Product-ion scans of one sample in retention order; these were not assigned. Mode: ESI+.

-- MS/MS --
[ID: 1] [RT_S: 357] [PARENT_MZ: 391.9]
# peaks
112.7 59
149.0 999
149.9 122
166.7 699
260.3 168
278.7 472
279.7 151

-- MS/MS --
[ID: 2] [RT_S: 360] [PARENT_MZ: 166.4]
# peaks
105.0 515
120.1 427
133.8 547
134.7 494
139.0 97
148.7 999
151.9 116
152.5 35
166.4 110

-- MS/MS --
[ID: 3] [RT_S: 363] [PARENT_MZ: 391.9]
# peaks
112.7 33
149.0 999
166.8 517
259.8 84
260.5 125
278.7 511
279.8 68

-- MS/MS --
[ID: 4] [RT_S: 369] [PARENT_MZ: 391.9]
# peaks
112.5 54
149.0 999
166.8 432
167.7 37
259.3 35
260.5 121
278.8 583
279.8 67

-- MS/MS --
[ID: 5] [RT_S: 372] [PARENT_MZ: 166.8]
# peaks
55.8 75
93.0 101
104.7 162
106.5 94
107.4 81
119.8 999
120.9 176
133.7 79
134.7 385
138.8 375
148.0 450
149.1 794
151.1 141
152.5 731
153.5 39

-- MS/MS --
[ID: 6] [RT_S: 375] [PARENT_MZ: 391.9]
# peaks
112.5 34
149.0 999
150.1 43
166.8 362
260.5 232
278.8 649
279.6 69

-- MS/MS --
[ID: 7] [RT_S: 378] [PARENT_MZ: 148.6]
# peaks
101.6 51
102.8 43
109.7 63
114.7 37
116.6 999
119.3 56
130.2 146
131.0 49
133.7 226
134.4 110

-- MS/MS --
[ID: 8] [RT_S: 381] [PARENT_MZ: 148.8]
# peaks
42.6 90
72.3 38
85.0 58
86.9 43
87.8 39
104.8 37
106.9 62
114.9 35
116.6 999
129.7 257
130.6 478
134.6 727

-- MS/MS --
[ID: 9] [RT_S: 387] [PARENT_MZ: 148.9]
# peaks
84.7 49
101.8 189
105.0 84
114.5 44
116.5 999
119.7 88
130.0 217
130.7 62
133.3 50
134.5 453
138.0 147
148.6 264

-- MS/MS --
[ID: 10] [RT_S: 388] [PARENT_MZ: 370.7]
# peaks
128.7 148
178.3 39
215.7 224
232.2 328
258.7 212
341.6 346
352.0 233
353.8 149
354.9 999

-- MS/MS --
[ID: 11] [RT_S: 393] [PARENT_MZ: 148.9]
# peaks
72.9 57
84.2 48
93.1 50
106.6 36
116.7 999
129.8 487
130.9 123
134.2 292
134.9 80

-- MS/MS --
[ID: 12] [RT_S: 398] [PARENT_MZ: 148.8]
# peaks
101.5 54
112.4 47
113.0 36
115.8 75
116.7 999
120.0 53
130.1 117
132.1 85
134.5 578

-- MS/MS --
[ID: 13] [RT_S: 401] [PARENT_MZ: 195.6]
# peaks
84.9 66
97.8 85
106.9 100
120.6 165
133.5 311
162.6 817
163.6 999
176.8 503
180.4 591
181.6 525
193.1 33
195.2 87
195.9 309

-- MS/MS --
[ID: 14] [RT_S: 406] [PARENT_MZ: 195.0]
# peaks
130.9 228
132.3 285
132.9 280
138.8 43
149.6 302
161.7 403
162.6 612
165.1 202
174.8 38
176.7 776
179.5 287
180.6 999
192.5 284
194.7 91

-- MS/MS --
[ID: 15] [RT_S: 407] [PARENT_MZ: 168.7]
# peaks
106.8 137
109.0 39
122.3 87
123.0 67
132.7 310
136.8 212
150.7 999
151.7 63
153.7 293
168.5 97

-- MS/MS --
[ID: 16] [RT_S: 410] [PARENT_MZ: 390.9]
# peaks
112.7 45
148.9 999
166.8 670
259.9 62
260.7 86
278.7 755
337.1 43

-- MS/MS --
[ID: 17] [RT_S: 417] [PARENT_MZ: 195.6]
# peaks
88.9 128
92.9 42
123.1 67
162.8 59
163.6 999
178.0 86
180.5 492
181.6 276

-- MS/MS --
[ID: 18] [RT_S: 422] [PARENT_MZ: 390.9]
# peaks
148.0 30
149.0 999
166.7 511
180.5 49
260.4 269
277.7 35
278.8 722

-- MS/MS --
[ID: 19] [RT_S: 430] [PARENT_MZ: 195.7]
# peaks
72.8 93
94.0 35
156.7 31
162.6 100
163.7 999
179.6 87
181.4 262
195.6 42

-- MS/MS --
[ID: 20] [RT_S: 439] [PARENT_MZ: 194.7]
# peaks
100.7 194
106.9 118
120.0 79
120.8 69
132.9 115
142.5 189
161.7 999
162.9 304
164.9 139
176.9 64
179.7 546
183.6 205
194.9 122

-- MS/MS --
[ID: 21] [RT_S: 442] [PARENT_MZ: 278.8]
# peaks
148.9 567
149.5 279
166.6 512
169.8 166
172.7 116
201.6 55
204.6 999
213.0 158
214.7 143
216.5 77
262.1 367
264.0 83

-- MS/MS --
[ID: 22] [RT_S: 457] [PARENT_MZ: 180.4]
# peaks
92.7 153
105.0 351
106.1 167
106.8 102
122.1 60
147.7 105
148.6 116
153.0 131
154.6 64
162.8 999
166.6 142

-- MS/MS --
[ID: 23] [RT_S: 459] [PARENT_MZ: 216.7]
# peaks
113.0 125
126.8 75
128.7 146
146.9 143
159.9 168
173.2 261
181.0 88
186.9 34
198.6 999
200.1 122
201.8 140
202.7 248
216.9 128

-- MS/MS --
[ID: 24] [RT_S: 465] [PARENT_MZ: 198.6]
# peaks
110.8 268
112.8 86
134.9 217
138.5 60
144.7 265
148.6 89
152.7 879
163.7 57
165.6 833
166.6 999
170.9 504
179.7 192
180.8 673
182.4 175
183.5 840
184.7 594

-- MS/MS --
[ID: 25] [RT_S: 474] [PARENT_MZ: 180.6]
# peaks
105.1 291
106.0 67
107.9 112
122.7 180
147.5 57
148.8 391
149.6 70
162.7 999
166.9 86
180.7 232

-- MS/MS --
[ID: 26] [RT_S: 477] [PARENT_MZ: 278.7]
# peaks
149.0 925
165.9 219
166.6 126
204.6 999
217.0 53
222.8 73
250.9 482
255.1 332
263.5 623
279.0 45

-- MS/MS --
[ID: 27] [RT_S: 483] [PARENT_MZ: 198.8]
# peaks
80.7 52
113.0 72
150.7 82
152.0 66
163.0 207
166.6 999
168.6 34
178.6 46
179.9 111
180.8 238
184.6 239

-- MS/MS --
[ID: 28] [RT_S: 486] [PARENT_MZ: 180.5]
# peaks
104.8 109
119.5 128
148.7 66
149.5 223
162.7 999
166.1 31

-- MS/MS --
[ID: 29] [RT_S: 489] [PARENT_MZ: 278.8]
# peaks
148.8 999
166.7 444
175.7 39
204.2 687
209.2 172
223.0 127
230.9 205
232.1 167
242.8 61
245.8 44
264.6 100
279.1 58

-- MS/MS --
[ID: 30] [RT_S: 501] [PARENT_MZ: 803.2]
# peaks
413.0 999
714.3 72
730.9 317
751.8 234
786.3 231

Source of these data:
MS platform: LCQ Advantage
Treatment: untreated
Run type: medium control
Project: Biofilm inhibitor taurolithocholic acid alters colony morphology, specialized metabolism, and virulence of Pseudomonas aeruginosa
Keywords: Bile acids, biofilms, taurolithocholic acid
